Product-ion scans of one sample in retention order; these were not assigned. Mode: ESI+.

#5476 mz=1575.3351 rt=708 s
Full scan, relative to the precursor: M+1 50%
[125.000,5]
[184.074,100]
[185.077,6]

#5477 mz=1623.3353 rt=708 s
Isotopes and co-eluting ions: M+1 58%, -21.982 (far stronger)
[146.982,30]
[184.073,44]
[626.585,91]
[627.588,58]
[652.601,100]
[653.604,64]
[750.577,92]
[751.581,62]
[776.593,90]
[777.597,63]
[809.650,53]
[810.655,43]
[835.668,53]
[836.671,48]

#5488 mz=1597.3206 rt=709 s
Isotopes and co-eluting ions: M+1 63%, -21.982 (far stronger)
[146.982,18]
[184.073,33]
[198.089,4]
[586.595,3]
[626.584,100]
[627.588,65]
[750.577,92]
[751.580,68]
[809.650,55]
[810.654,47]

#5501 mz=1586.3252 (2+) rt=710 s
[586.592,29]
[604.603,25]
[626.584,75]
[627.589,35]
[750.576,81]
[751.579,41]
[799.155,34]
[809.650,94]
[810.654,57]
[933.632,29]
[1192.011,23]
[1192.490,100]
[1192.982,84]
[1193.473,38]

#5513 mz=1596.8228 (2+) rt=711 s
[146.982,13]
[184.073,12]
[198.089,3]
[586.593,3]
[626.585,100]
[627.589,22]
[750.577,92]
[751.581,22]
[809.651,56]
[810.654,16]

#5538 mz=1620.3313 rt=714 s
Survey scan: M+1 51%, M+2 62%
[125.000,3]
[146.982,20]
[184.073,32]
[264.269,8]
[364.356,3]
[586.592,5]
[626.585,97]
[627.588,62]
[652.599,4]
[750.577,100]
[751.580,70]
[776.584,3]
[809.651,52]
[810.656,42]

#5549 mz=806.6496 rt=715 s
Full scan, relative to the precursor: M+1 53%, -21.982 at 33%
[86.097,2]
[114.067,1]
[125.001,1]
[184.074,24]
[623.494,1]
[626.586,1]
[644.591,1]
[806.650,100]

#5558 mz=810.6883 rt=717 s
[60.995,3]
[86.097,23]
[87.100,2]
[125.000,4]
[146.982,18]
[184.073,100]
[252.269,2]
[264.269,35]
[282.279,4]
[626.582,9]
[627.588,62]
[630.613,2]
[750.574,2]
[751.579,34]

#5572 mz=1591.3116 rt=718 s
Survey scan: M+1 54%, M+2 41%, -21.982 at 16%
[184.074,3]
[806.648,100]
[807.651,94]

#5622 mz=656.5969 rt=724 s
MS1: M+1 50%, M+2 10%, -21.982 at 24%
[60.995,1]
[128.163,1]
[168.005,1]
[193.885,1]
[211.235,1]
[267.100,1]
[335.854,1]
[527.426,1]
[656.597,100]

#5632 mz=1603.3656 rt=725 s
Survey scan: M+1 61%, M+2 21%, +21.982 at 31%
[125.000,5]
[184.074,100]
[185.077,5]

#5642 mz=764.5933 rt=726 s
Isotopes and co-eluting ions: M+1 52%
[146.982,29]
[600.608,3]
[618.619,2]
[640.601,100]
[764.592,21]

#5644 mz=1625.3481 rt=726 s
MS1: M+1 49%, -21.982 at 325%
[146.982,18]
[184.073,2]
[198.089,5]
[600.609,3]
[601.610,3]
[640.600,100]
[641.604,61]
[642.608,2]
[764.593,95]
[765.596,67]
[766.598,2]
[823.667,57]
[824.670,45]

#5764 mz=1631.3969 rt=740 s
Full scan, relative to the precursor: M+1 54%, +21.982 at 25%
[125.000,5]
[184.073,100]
[185.077,5]

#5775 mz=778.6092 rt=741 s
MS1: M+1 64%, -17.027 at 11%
[146.982,27]
[392.389,2]
[614.622,4]
[654.616,100]
[778.608,20]

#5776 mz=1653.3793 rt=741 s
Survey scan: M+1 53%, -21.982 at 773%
[146.982,15]
[198.089,4]
[614.626,3]
[615.627,2]
[654.616,100]
[655.620,61]
[656.620,2]
[778.609,95]
[779.612,58]
[780.618,3]
[837.682,58]
[838.685,42]
[839.686,3]

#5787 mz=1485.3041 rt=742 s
[146.982,12]
[302.153,2]
[614.619,2]
[654.616,97]
[778.608,100]
[837.683,47]

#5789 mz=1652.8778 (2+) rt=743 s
[654.616,95]
[655.620,20]
[778.608,88]
[779.611,20]
[837.682,100]
[838.685,27]

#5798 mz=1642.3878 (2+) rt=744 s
[614.623,26]
[654.616,74]
[655.619,34]
[778.608,76]
[779.610,36]
[827.185,27]
[837.681,83]
[838.685,50]
[961.665,24]
[1234.047,24]
[1234.522,84]
[1235.025,68]
[1235.523,24]
[1642.363,100]

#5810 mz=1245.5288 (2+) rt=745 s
[252.269,9]
[264.269,100]
[265.272,31]
[282.279,14]
[283.283,4]
[586.596,6]
[604.604,20]
[605.607,26]
[654.617,49]
[655.621,15]
[778.610,42]
[779.611,15]
[837.684,35]
[838.684,13]

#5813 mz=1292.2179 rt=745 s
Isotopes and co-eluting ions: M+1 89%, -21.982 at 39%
[644.595,65]
[670.611,100]

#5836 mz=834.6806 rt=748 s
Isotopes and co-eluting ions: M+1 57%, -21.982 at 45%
[60.998,1]
[184.074,4]
[654.619,1]
[731.284,1]
[834.680,100]

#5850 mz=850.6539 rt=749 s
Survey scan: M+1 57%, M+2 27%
[60.995,4]
[60.998,3]
[90.101,3]
[104.864,3]
[166.889,3]
[184.073,4]
[250.021,2]
[354.348,3]
[493.269,2]
[577.513,4]
[709.615,3]
[850.653,100]

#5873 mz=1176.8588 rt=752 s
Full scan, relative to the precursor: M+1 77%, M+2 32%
[86.097,10]
[125.000,6]
[184.073,100]

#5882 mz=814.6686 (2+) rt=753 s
[60.985,7]
[67.055,5]
[81.070,14]
[86.097,6]
[95.086,10]
[107.086,6]
[109.101,9]
[121.101,6]
[184.073,84]
[185.077,7]
[197.081,100]
[214.800,27]
[264.267,5]
[265.271,7]

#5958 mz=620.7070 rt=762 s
[95.086,2]
[214.765,7]
[250.254,7]
[251.257,8]
[252.267,5]
[253.272,7]
[254.277,2]
[264.269,37]
[265.272,58]
[266.275,21]
[282.280,6]
[283.283,8]
[284.286,4]
[620.709,100]

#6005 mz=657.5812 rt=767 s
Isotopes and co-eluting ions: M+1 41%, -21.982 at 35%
[60.888,1]
[60.998,2]
[61.001,3]
[71.050,2]
[71.086,2]
[81.071,2]
[109.102,2]
[110.023,1]
[657.579,100]

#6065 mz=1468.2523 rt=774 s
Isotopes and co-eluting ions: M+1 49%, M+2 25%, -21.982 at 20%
[214.810,5]
[214.837,7]
[274.970,7]
[599.496,2]
[672.627,74]
[673.630,56]
[817.611,86]
[818.614,100]

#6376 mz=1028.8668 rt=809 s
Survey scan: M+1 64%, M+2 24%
[85.102,3]
[102.128,100]
[710.061,2]

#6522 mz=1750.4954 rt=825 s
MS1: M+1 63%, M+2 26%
[121.102,10]
[123.117,8]
[135.117,7]
[149.132,5]
[161.132,5]
[263.237,11]
[337.273,6]
[573.488,36]
[574.492,13]
[575.506,7]
[597.488,10]
[599.504,100]
[600.507,46]
[601.521,8]

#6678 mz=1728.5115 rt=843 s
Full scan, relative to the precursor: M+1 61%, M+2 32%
[121.102,12]
[123.117,10]
[135.117,9]
[137.133,7]
[263.237,12]
[549.487,6]
[573.489,22]
[574.490,10]
[575.505,100]
[576.508,39]
[599.505,55]
[600.508,24]
[601.520,43]
[602.524,22]

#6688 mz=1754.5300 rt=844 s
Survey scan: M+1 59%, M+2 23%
[121.102,14]
[123.117,13]
[133.101,7]
[135.117,10]
[137.133,7]
[161.133,7]
[163.148,7]
[263.237,17]
[575.504,78]
[576.508,33]
[599.504,89]
[600.508,40]
[601.520,100]
[602.523,46]

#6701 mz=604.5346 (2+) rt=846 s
[55.055,31]
[67.055,59]
[69.071,62]
[81.070,66]
[82.074,23]
[83.086,54]
[93.070,22]
[95.086,79]
[96.089,24]
[97.102,38]
[109.101,38]
[121.101,35]
[135.117,23]
[604.534,100]

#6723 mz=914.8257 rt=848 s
[69.070,2]
[79.055,3]
[81.071,2]
[82.066,2]
[83.086,3]
[95.086,4]
[97.102,2]
[214.987,3]
[215.007,6]
[215.026,4]
[264.269,100]
[364.355,8]
[586.590,11]

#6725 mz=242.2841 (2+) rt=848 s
[142.159,3]
[184.206,1]
[186.222,2]
[242.284,100]

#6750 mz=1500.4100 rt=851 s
[149.045,42]
[167.056,39]
[221.084,30]
[225.043,67]
[239.095,92]
[240.096,17]
[281.052,15]
[285.009,31]
[299.062,100]
[300.063,25]
[355.070,59]
[356.071,21]
[359.029,60]
[360.029,23]

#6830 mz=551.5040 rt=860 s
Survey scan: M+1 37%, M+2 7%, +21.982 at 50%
[55.055,11]
[57.071,93]
[67.055,25]
[69.071,24]
[71.086,80]
[81.070,51]
[83.086,42]
[85.102,53]
[95.086,69]
[97.102,25]
[109.101,38]
[123.117,22]
[239.237,19]
[551.502,100]

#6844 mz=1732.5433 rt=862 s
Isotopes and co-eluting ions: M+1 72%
[121.101,11]
[123.117,10]
[135.117,11]
[239.237,6]
[263.237,11]
[265.253,10]
[575.503,100]
[576.507,49]
[577.519,82]
[578.522,39]
[601.519,95]
[602.523,51]
[603.532,11]
[604.536,5]

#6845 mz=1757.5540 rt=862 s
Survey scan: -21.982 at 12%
[121.102,7]
[123.117,4]
[135.117,5]
[149.133,4]
[163.148,2]
[245.227,2]
[247.242,3]
[263.237,5]
[265.253,8]
[339.290,4]
[575.504,32]
[577.520,27]
[601.520,100]
[603.535,37]

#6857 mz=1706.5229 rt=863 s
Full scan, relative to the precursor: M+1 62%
[121.101,8]
[123.117,8]
[135.117,7]
[239.237,7]
[263.236,6]
[549.487,7]
[551.503,23]
[552.507,10]
[575.503,100]
[576.507,45]
[577.519,44]
[578.522,19]
[601.519,44]
[602.523,22]

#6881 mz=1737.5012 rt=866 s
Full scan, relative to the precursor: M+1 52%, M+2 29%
[575.505,4]
[577.517,5]
[597.485,7]
[598.490,4]
[599.499,5]
[601.517,5]
[623.502,8]
[624.507,4]
[853.727,5]
[854.730,4]
[879.741,100]
[880.744,89]
[905.756,8]
[906.760,8]

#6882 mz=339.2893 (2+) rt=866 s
[55.055,11]
[57.034,11]
[57.071,11]
[67.055,11]
[69.070,25]
[71.086,7]
[81.070,18]
[83.086,26]
[95.086,21]
[97.102,17]
[109.101,13]
[121.101,13]
[135.117,11]
[339.289,100]

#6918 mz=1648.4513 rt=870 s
[149.045,45]
[167.055,35]
[221.084,36]
[225.043,77]
[239.095,99]
[240.096,17]
[285.010,29]
[299.062,100]
[300.063,21]
[355.070,54]
[356.070,20]
[359.029,65]
[360.029,16]
[415.037,15]

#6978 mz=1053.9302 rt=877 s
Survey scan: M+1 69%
[86.097,9]
[125.000,5]
[184.073,100]

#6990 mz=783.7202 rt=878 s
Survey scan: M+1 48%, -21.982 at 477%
[60.998,5]
[184.073,5]
[262.871,2]
[302.207,4]
[640.021,2]
[744.786,2]
[783.721,100]

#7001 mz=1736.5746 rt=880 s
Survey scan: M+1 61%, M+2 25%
[121.101,6]
[123.117,4]
[135.117,6]
[137.132,2]
[149.133,4]
[239.237,4]
[247.242,4]
[265.253,11]
[339.289,2]
[577.519,100]
[578.522,47]
[603.535,60]
[604.538,30]

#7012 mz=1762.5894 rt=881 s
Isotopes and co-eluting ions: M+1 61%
[121.101,9]
[123.117,5]
[135.117,10]
[265.253,14]
[575.505,9]
[577.519,59]
[578.522,27]
[601.519,8]
[603.535,100]
[604.538,52]
[605.552,13]
[606.558,6]
[629.550,13]
[630.553,7]

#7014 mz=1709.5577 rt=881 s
[121.101,4]
[123.117,3]
[135.117,4]
[239.237,4]
[247.241,2]
[265.253,6]
[551.503,21]
[577.519,100]
[603.534,34]

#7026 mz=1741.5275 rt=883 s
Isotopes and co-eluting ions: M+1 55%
[577.517,9]
[578.522,5]
[599.500,12]
[600.506,5]
[603.535,7]
[604.539,2]
[625.516,9]
[626.516,4]
[855.740,7]
[856.746,6]
[881.756,100]
[882.760,82]
[907.772,19]
[908.775,15]

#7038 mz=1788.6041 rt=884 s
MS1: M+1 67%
[135.117,15]
[265.253,14]
[575.504,21]
[577.518,37]
[601.519,57]
[602.522,23]
[603.535,100]
[604.537,48]
[605.550,47]
[606.553,23]
[629.549,37]
[630.553,19]
[631.565,31]
[632.568,17]

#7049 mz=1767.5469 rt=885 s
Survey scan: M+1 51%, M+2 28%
[577.520,4]
[599.500,5]
[601.520,4]
[603.535,9]
[604.538,5]
[605.549,4]
[625.517,11]
[626.520,6]
[881.758,69]
[882.761,60]
[907.773,100]
[908.776,98]
[933.788,11]
[934.794,12]

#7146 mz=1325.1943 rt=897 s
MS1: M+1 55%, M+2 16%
[135.118,3]
[147.116,3]
[148.132,3]
[156.171,3]
[212.880,3]
[305.245,53]
[306.248,12]
[369.350,9]
[673.589,100]
[674.592,99]
[708.293,4]

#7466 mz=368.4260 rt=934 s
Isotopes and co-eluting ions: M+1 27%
[368.426,100]

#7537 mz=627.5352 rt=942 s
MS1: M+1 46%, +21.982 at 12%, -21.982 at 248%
[57.071,54]
[67.055,69]
[69.070,35]
[71.086,52]
[79.055,37]
[81.070,100]
[83.086,37]
[91.055,43]
[93.070,41]
[95.086,100]
[105.070,34]
[109.101,48]
[341.305,75]
[627.532,79]

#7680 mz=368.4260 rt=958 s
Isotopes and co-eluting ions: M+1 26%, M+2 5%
[60.081,1]
[368.426,100]

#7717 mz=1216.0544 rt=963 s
[95.086,24]
[105.121,14]
[109.102,14]
[302.206,23]
[310.747,13]
[313.019,14]
[694.817,15]
[800.458,15]
[941.795,15]
[1216.060,100]

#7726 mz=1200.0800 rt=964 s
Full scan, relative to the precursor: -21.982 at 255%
[83.086,2]
[93.070,2]
[95.086,6]
[96.089,2]
[102.128,3]
[105.070,2]
[107.086,2]
[109.101,5]
[149.133,2]
[163.148,2]
[184.186,2]
[373.214,2]
[891.592,2]
[1200.079,100]

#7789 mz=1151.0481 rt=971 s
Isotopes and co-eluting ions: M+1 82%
[102.128,100]
[214.752,11]
[1151.033,3]

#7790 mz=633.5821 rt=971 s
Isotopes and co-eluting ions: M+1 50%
[55.055,19]
[57.071,57]
[67.055,24]
[69.070,41]
[71.086,50]
[81.070,47]
[83.086,46]
[85.102,30]
[95.086,60]
[97.102,39]
[109.102,33]
[111.117,19]
[123.117,18]
[633.580,100]

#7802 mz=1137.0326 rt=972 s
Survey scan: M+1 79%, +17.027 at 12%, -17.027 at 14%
[88.113,100]
[302.161,3]

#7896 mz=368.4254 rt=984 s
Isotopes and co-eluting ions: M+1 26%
[60.081,1]
[368.425,100]

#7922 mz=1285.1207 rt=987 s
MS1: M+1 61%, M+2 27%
[95.086,30]
[97.102,18]
[107.086,19]
[109.101,25]
[135.117,32]
[147.116,36]
[161.132,23]
[176.151,19]
[302.218,25]
[369.352,51]
[370.352,29]
[653.240,18]
[706.935,25]
[1285.126,100]

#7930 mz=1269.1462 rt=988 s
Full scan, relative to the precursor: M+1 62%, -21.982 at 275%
[95.086,1]
[97.101,1]
[109.101,2]
[181.860,1]
[253.313,1]
[302.206,3]
[672.862,1]
[827.830,2]
[1269.146,100]

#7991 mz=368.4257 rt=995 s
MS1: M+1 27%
[60.081,1]
[368.426,100]

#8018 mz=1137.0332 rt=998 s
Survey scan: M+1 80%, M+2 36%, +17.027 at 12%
[88.113,100]
[95.086,2]
[302.160,3]

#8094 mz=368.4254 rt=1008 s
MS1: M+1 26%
[60.081,1]
[368.425,100]

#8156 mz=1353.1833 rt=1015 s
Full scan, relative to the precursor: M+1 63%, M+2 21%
[102.128,21]
[239.097,29]
[299.061,31]
[1353.202,100]

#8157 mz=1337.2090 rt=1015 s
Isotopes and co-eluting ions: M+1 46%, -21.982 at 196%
[95.086,1]
[97.102,1]
[102.128,1]
[119.006,1]
[139.937,1]
[681.961,1]
[707.833,1]
[1072.386,1]
[1337.208,100]

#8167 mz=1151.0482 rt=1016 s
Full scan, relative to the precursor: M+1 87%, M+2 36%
[102.128,100]
[302.160,3]

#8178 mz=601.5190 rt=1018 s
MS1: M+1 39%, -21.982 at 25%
[55.055,25]
[67.055,70]
[69.071,52]
[81.070,91]
[83.086,53]
[93.070,26]
[95.086,92]
[97.102,30]
[107.086,24]
[109.102,49]
[121.102,40]
[123.117,25]
[135.117,26]
[601.517,100]

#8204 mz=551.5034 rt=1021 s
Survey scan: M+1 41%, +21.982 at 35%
[57.071,90]
[67.055,18]
[69.071,21]
[71.086,75]
[81.070,40]
[83.086,35]
[85.102,50]
[95.086,70]
[97.102,24]
[109.102,39]
[123.117,17]
[239.237,23]
[495.267,15]
[551.502,100]

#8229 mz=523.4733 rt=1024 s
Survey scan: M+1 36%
[57.071,93]
[67.055,23]
[69.070,30]
[71.086,76]
[81.070,50]
[83.086,33]
[85.102,53]
[95.086,70]
[97.102,20]
[109.101,47]
[123.117,22]
[211.207,16]
[215.119,16]
[523.470,100]

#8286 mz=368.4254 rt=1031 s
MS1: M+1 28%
[60.081,1]
[368.425,100]

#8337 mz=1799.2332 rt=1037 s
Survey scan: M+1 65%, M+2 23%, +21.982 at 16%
[126.055,31]
[209.190,28]
[242.042,8]
[276.231,7]
[304.227,100]
[305.230,20]
[334.237,38]
[335.240,8]
[432.214,7]
[450.226,23]
[560.428,13]
[676.421,6]
[886.619,15]
[887.623,11]

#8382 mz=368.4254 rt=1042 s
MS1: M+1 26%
[60.081,1]
[368.425,100]

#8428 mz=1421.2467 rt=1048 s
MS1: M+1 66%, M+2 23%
[107.085,52]
[302.158,100]
[319.100,52]
[404.258,52]
[709.141,55]
[1038.550,53]
[1421.256,79]

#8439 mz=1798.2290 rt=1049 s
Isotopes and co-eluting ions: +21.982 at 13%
[126.055,26]
[144.065,6]
[209.190,29]
[225.043,4]
[242.042,8]
[276.231,7]
[304.227,100]
[316.226,5]
[334.238,38]
[432.214,9]
[450.225,30]
[560.429,11]
[676.417,5]
[886.615,24]

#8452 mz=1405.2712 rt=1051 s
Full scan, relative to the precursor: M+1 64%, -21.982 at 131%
[190.108,2]
[319.764,2]
[537.104,2]
[708.820,3]
[847.448,2]
[1405.270,100]

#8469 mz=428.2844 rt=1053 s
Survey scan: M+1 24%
[60.999,1]
[61.002,1]
[302.210,1]
[311.296,1]
[316.160,1]
[325.331,1]
[372.222,1]
[428.284,100]

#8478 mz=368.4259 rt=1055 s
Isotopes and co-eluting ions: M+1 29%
[60.081,1]
[368.425,100]

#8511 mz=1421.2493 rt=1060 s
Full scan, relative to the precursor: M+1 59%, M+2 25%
[226.950,61]
[302.210,100]
[395.196,52]
[862.377,59]
[1294.135,77]

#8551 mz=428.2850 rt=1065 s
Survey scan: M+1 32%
[60.999,1]
[302.206,1]
[372.221,1]
[428.284,100]

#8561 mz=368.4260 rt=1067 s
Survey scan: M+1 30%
[60.081,1]
[368.426,100]

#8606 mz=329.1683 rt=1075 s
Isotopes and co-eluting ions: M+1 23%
[60.975,1]
[214.833,5]
[214.858,1]
[255.103,1]
[268.264,1]
[313.050,1]
[329.167,100]

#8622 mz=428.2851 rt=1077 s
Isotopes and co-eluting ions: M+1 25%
[82.115,1]
[302.160,1]
[372.221,2]
[385.210,1]
[428.284,100]

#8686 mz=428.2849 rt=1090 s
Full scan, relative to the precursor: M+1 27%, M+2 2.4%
[184.104,1]
[215.749,1]
[372.221,1]
[428.284,100]

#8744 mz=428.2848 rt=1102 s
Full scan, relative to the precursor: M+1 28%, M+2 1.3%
[215.718,1]
[215.743,3]
[296.778,1]
[372.221,2]
[428.284,100]

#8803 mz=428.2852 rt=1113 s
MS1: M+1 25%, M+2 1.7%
[63.064,1]
[215.742,3]
[372.223,2]
[428.285,100]

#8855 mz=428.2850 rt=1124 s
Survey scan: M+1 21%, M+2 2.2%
[60.975,1]
[155.963,1]
[214.830,5]
[372.222,2]
[377.925,1]
[428.285,100]

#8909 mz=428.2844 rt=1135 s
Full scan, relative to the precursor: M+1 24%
[272.039,1]
[302.170,1]
[372.222,2]
[428.285,100]

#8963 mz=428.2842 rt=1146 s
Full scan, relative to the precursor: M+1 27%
[63.995,1]
[175.095,1]
[215.748,1]
[282.971,1]
[372.223,1]
[428.284,100]

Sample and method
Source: Mus musculus
Instrument: Thermo Q Exactive HF-X Orbitrap
Preparation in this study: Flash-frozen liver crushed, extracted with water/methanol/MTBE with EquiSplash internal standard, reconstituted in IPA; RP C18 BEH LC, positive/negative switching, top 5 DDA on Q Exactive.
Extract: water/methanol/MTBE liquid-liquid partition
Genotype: wild type
Material: liver
Method: reversed phase C18 lipidomics, positive/negative switching
Strain: C57BL/6J
Dataset: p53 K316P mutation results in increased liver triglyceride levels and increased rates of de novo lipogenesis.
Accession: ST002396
